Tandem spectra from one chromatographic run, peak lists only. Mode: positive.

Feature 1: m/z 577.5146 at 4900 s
strong (>30%): 265.191 577.511
medium (5-30%): 239.218 247.170 321.227 503.609 569.065
weak (<5%): 123.105 135.010 137.076 165.131 237.204 313.157 559.530

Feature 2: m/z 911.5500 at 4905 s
strong (>30%): 283.002 651.571
medium (5-30%): 627.573 629.555 650.639 669.671
weak (<5%): 649.625

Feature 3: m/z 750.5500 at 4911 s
strong (>30%): 364.261 387.356 390.247 732.613
medium (5-30%): 359.304 361.299 365.274 366.253 392.349 609.598 733.529
weak (<5%): 391.085 626.587 707.484

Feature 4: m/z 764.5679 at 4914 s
strong (>30%): 184.180 378.293 521.440 623.626 746.823
medium (5-30%): 185.124 387.380 404.470 493.572 547.515 579.573 704.535 705.612 747.564

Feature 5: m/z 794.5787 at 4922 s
strong (>30%): 184.035 521.469 523.594 549.474 653.561 735.567
medium (5-30%): 457.337 459.330 495.445 522.947 535.609 551.607 577.634 777.613

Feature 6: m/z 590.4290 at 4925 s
strong (>30%): 573.419
medium (5-30%): 530.378 572.325 574.560
weak (<5%): 251.173 255.196 291.201 333.144 427.318 485.369 495.302 503.478 552.947 562.413

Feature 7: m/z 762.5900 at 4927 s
strong (>30%): 184.023
medium (5-30%): 185.035 186.119 378.266 577.622 621.680
weak (<5%): 508.503 578.477 719.530 744.778 745.564

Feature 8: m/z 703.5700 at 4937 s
strong (>30%): 184.051
medium (5-30%): 364.284 365.308 685.546
weak (<5%): 339.387 340.304 605.632 686.568

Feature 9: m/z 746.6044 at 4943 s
strong (>30%): 184.036 605.578
medium (5-30%): 703.519
weak (<5%): 184.953 386.345 463.296 606.732 623.530 704.455 728.491 729.563

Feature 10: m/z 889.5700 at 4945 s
strong (>30%): 505.348 628.634 629.597 758.574 804.586 871.470 872.672
medium (5-30%): 283.102 284.056 487.190 590.652 604.565 609.735 783.958

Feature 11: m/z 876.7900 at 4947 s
strong (>30%): 577.584 603.643
medium (5-30%): 575.624 605.604 859.789
weak (<5%): 579.606 602.633 631.777

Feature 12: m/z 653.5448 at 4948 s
strong (>30%): 201.191 341.379 367.399 369.417 635.750
medium (5-30%): 145.102 173.198 199.257 267.259 323.145 342.292 634.684 636.531 645.114

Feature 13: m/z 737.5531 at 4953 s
strong (>30%): 263.281 613.701
medium (5-30%): 319.342 475.290 529.445 578.547 591.724 601.525 625.574 631.279 639.618 664.031 693.565 719.759

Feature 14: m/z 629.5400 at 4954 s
strong (>30%): 341.272 342.264
medium (5-30%): 267.278 271.191 289.199 343.286 345.249
weak (<5%): 163.122 175.217 187.158 189.143 201.209 205.191 573.513

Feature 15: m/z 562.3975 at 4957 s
strong (>30%): 475.382 544.717 545.461
medium (5-30%): 238.204 273.254 289.227 413.127 421.288 427.372 471.438 503.481 518.495 535.078 556.730

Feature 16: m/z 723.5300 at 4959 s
strong (>30%): 599.523
medium (5-30%): 360.359 364.163 365.415 575.341 577.717 596.302 597.425 601.584 663.519 664.457 705.559 706.602 714.712

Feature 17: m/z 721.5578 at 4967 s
strong (>30%): 184.043 595.273 606.518 661.590 704.513
medium (5-30%): 185.119 442.265 511.957 580.629 596.287 597.615 647.465 703.555
weak (<5%): 469.299

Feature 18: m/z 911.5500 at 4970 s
strong (>30%): 651.531
medium (5-30%): 282.984 629.630 649.557 650.604 669.728
weak (<5%): 627.550 652.507

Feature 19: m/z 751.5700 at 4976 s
strong (>30%): 361.284 362.296 364.255 365.304 387.434 390.320 391.312 610.526 627.654 733.639
medium (5-30%): 277.201 393.345 708.557 709.577

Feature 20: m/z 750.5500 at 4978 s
strong (>30%): 364.268 387.332 390.342 732.624
medium (5-30%): 361.215 365.236 392.260 609.508 733.469
weak (<5%): 266.325 361.954 366.318 391.029 707.614

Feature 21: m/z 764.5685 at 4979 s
strong (>30%): 378.353 493.550 623.592
medium (5-30%): 184.107 186.046 387.377 507.597 519.593 521.541 547.554 575.652 579.516 729.525 746.579

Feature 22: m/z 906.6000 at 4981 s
strong (>30%): 605.712 607.672 633.744 821.622
medium (5-30%): 579.538 604.687 606.628 608.796 624.640 646.468 652.690 747.579 865.609 889.912

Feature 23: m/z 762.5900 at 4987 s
strong (>30%): 184.019 577.622
medium (5-30%): 185.064 186.056 378.289 639.420
weak (<5%): 225.196 385.249 491.523 519.486 529.356 621.767 719.516 745.501

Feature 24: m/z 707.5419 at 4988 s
strong (>30%): 184.026
medium (5-30%): 185.032 497.071 581.245 592.500 689.861 690.609
weak (<5%): 393.436 451.493 455.320 548.556 647.958 662.594 663.619

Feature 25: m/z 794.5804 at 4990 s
strong (>30%): 184.049 521.461 523.472 549.602 653.540 735.594
medium (5-30%): 457.300 459.222 495.464 535.558 537.525 551.589 736.566 777.695

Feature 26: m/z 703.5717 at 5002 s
strong (>30%): 184.014
medium (5-30%): 364.322 365.314 605.567 685.634
weak (<5%): 340.381 668.017 686.553

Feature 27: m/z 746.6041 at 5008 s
strong (>30%): 184.008 605.558
medium (5-30%): 184.998 703.499
weak (<5%): 606.470 623.512 704.592 728.699

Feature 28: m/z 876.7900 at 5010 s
strong (>30%): 577.639 603.634
medium (5-30%): 575.612 576.973 605.549 859.884
weak (<5%): 578.740 579.705 602.715 791.708

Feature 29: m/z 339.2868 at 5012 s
strong (>30%): 135.117 265.230 304.334 321.214 322.391
medium (5-30%): 97.060 109.107 121.078 123.096 163.132 165.212 266.035 283.167 303.359

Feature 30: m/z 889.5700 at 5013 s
strong (>30%): 283.006 505.285 629.658 758.715
medium (5-30%): 285.010 487.355 589.538 606.712 607.740 777.166 804.843 871.676 872.859 873.463

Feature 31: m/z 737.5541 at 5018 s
strong (>30%): 263.279 663.578 720.486
medium (5-30%): 184.101 233.098 245.261 319.260 571.480 583.534 596.296 601.530 613.741 695.584 719.487

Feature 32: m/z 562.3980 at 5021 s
strong (>30%): 526.492 544.515
medium (5-30%): 219.749 255.207 291.317 338.380 434.522 461.384 481.216 499.286 515.465 517.340 520.300 545.485

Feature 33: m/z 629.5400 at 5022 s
strong (>30%): 341.284 342.290
medium (5-30%): 267.301 271.280 289.262 343.319 345.227
weak (<5%): 161.172 201.117 270.264 327.290 555.614 573.551 612.526

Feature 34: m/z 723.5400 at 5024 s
strong (>30%): 599.537
medium (5-30%): 364.240 365.388 577.685 596.417 597.356 664.579 695.626 705.758 706.533
weak (<5%): 340.212 600.540 607.759 649.854

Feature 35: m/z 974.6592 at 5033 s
strong (>30%): 348.220 472.012 627.532 655.795 684.908 690.078 701.446 703.711 789.509 889.427 914.728 956.529 957.761
medium (5-30%): 589.518

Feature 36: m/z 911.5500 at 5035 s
strong (>30%): 651.560
medium (5-30%): 283.048 627.473 629.641 650.587 669.669
weak (<5%): 284.000 628.749 649.584

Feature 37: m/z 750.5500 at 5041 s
strong (>30%): 364.244 387.262 390.259 392.266 732.622
medium (5-30%): 359.300 361.270 365.362 609.497 626.696
weak (<5%): 366.304 385.359 386.342 610.557

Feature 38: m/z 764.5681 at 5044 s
strong (>30%): 623.509
medium (5-30%): 184.063 185.161 313.257 378.310 387.413 493.552 521.564 579.672 621.291 663.463 670.129 705.581 746.832

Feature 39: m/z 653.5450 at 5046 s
strong (>30%): 341.294 369.202
medium (5-30%): 171.196 173.121 201.236 267.252 313.232 367.369 395.318 579.441 597.288 598.233 635.540 636.541

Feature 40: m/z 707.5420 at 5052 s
strong (>30%): 184.002
medium (5-30%): 185.097 351.399 419.393 561.640 572.601 581.388 592.509 595.411 647.487 689.644
weak (<5%): 186.070 565.831 606.007

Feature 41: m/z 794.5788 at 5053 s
strong (>30%): 184.016 521.537 523.502 549.494 653.586 735.649
medium (5-30%): 457.277 459.331 495.449 535.481 551.577 577.712 776.735 777.807

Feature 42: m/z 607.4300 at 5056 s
strong (>30%): 551.321
medium (5-30%): 248.246 249.239 265.264 266.218 267.267 268.242 321.334 322.330 495.378 532.566 589.599 598.804
weak (<5%): 247.224

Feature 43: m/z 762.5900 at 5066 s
strong (>30%): 184.009
medium (5-30%): 185.084 186.038 577.602
weak (<5%): 282.914 378.289 504.415 506.246 621.743 703.510 719.528 744.031 744.804 745.576

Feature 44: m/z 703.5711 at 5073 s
strong (>30%): 183.993
medium (5-30%): 364.260 365.279 685.577 686.626
weak (<5%): 340.137 605.576

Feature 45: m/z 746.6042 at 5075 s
strong (>30%): 184.000 605.562
medium (5-30%): 703.463
weak (<5%): 606.256 623.549 704.545 728.298

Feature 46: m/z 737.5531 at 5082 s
strong (>30%): 263.297 663.624 719.771 737.562
medium (5-30%): 184.161 319.214 457.429 475.388 517.215 519.378 597.679 614.718 675.706 731.776

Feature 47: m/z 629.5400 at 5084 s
strong (>30%): 341.290 342.376 345.270
medium (5-30%): 271.252 289.259 343.299
weak (<5%): 131.045 163.136 267.224 327.300 346.362 555.592 611.637 612.600

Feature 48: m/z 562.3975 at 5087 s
strong (>30%): 499.032 544.467 545.421
medium (5-30%): 224.215 252.922 279.344 303.257 379.886 423.243 437.025 463.401 502.522 505.513 526.580

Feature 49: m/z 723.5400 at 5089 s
strong (>30%): 599.608
medium (5-30%): 364.412 405.341 577.698 608.649 625.616 663.534 664.514 680.721 681.543 705.655 706.598 714.730 723.535

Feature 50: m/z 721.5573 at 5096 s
strong (>30%): 184.041 595.393 606.478 661.511
medium (5-30%): 185.069 469.161 551.004 575.428 580.578 592.206 597.833 623.535 703.906 704.560

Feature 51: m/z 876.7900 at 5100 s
strong (>30%): 577.545 603.563
medium (5-30%): 575.558 605.594 859.817
weak (<5%): 578.491 579.635 602.691

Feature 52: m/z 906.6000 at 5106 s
strong (>30%): 605.601 607.715 821.605 906.590
medium (5-30%): 283.114 577.749 579.622 606.699 633.593 646.555 730.464 847.972 874.514 889.877

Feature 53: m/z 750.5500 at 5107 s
strong (>30%): 364.311 387.302 390.343 732.696
medium (5-30%): 361.292 365.306 392.303 609.704
weak (<5%): 266.286 359.375 386.400 390.981 479.487 707.519

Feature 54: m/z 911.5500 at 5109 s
strong (>30%): 651.554
medium (5-30%): 282.947 629.634 649.669 650.634
weak (<5%): 284.045 627.404 669.680

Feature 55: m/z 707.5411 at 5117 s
strong (>30%): 184.057 707.542
medium (5-30%): 185.109 283.128 581.390 583.578 647.223 651.620 689.614
weak (<5%): 451.418 559.525 587.640 592.505 667.048

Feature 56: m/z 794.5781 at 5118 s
strong (>30%): 184.047 495.598 521.550 523.628 549.591 653.588 735.598 794.580
medium (5-30%): 459.317 535.540 537.635 577.649 776.719 777.650

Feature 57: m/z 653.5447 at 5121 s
strong (>30%): 145.115 171.006 173.200 199.124 201.171 225.244 227.190 249.183 369.338 579.619 593.209 597.464 635.716 636.677

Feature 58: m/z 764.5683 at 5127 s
strong (>30%): 521.567 623.648
medium (5-30%): 184.221 378.328 387.415 465.438 493.545 507.462 519.525 535.518 639.964 705.615 746.556 747.613

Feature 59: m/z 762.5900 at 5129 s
strong (>30%): 184.028 577.615
medium (5-30%): 185.071 186.156 621.606 744.653
weak (<5%): 378.431 441.246 491.558 524.352 731.691 733.749 743.018 745.575

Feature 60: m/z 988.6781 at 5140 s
strong (>30%): 603.654 689.743 857.668 903.639
medium (5-30%): 577.553 604.695 687.748 690.858 717.488 778.479 861.539 931.602 970.904 971.943

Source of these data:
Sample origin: Homo sapiens
Mass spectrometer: LTQ Orbitrap Velos
Preparation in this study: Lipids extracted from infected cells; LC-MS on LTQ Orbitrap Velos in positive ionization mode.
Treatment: icSARS-CoV infection
Method: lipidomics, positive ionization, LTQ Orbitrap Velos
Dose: MOI 5
Time: 12 h post-infection
Material: cells
Strain: 2B4
Dataset: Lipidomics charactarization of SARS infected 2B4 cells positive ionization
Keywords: proteomics
